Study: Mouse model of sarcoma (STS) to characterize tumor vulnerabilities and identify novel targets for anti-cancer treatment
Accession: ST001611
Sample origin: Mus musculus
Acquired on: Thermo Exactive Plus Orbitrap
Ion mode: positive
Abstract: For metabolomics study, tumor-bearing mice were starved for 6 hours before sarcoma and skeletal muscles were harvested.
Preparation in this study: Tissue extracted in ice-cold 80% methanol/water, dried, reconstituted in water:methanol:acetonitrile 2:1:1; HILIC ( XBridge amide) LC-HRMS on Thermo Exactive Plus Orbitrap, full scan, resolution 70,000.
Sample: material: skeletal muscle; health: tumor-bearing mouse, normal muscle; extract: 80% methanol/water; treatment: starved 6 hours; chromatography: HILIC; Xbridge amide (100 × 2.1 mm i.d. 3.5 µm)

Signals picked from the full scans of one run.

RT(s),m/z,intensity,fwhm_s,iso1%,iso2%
540,806.806,1.9e5,7,-,-
540,785.704,1.8e5,6,77,22
540,564.815,1.8e5,10,-,-
540,597.805,1.7e5,7,-,-
540,588.752,1.6e5,14,-,-
540,736.717,1.6e5,14,59,-
540,735.717,1.6e5,10,-,-
540,784.705,1.5e5,12,-,-
540,310.829,1.5e5,19,-,-
540,750.722,1.5e5,12,-,-
540,668.262,1.4e5,12,68,-
540,846.740,1.3e5,12,-,-
540,456.792,1.2e5,16,-,-
540,833.694,1.2e5,6,-,-
540,848.739,1.1e5,6,-,-
540,884.680,1.1e5,3,-,-
540,616.807,1.0e5,9,-,-
540,518.830,1.0e5,7,-,-
540,848.698,9.5e4,9,-,-
540,368.862,9.2e4,5,-,-
540,810.762,8.5e4,8,-,-
540,842.745,7.4e4,5,-,-
540,540.763,7.1e4,14,-,-
540,628.749,5.6e4,13,-,-
540,74.306,5.1e4,9,-,-
540,710.693,4.2e4,10,-,-
540,844.249,4.1e4,6,-,-
540,107.717,3.5e4,8,-,-
540,176.901,3.0e4,19,-,-
540,121.916,2.9e4,10,-,-
541,768.734,4.5e5,8,-,-
541,826.777,4.3e5,7,24,-
541,684.787,4.3e5,9,14,47
541,866.714,4.1e5,7,-,-
541,696.782,3.9e5,7,54,27
541,86.909,3.9e5,17,-,-
541,532.826,3.6e5,14,-,-
541,708.829,3.3e5,8,13,45
541,767.741,3.2e5,9,-,-
541,552.810,2.2e5,16,-,-
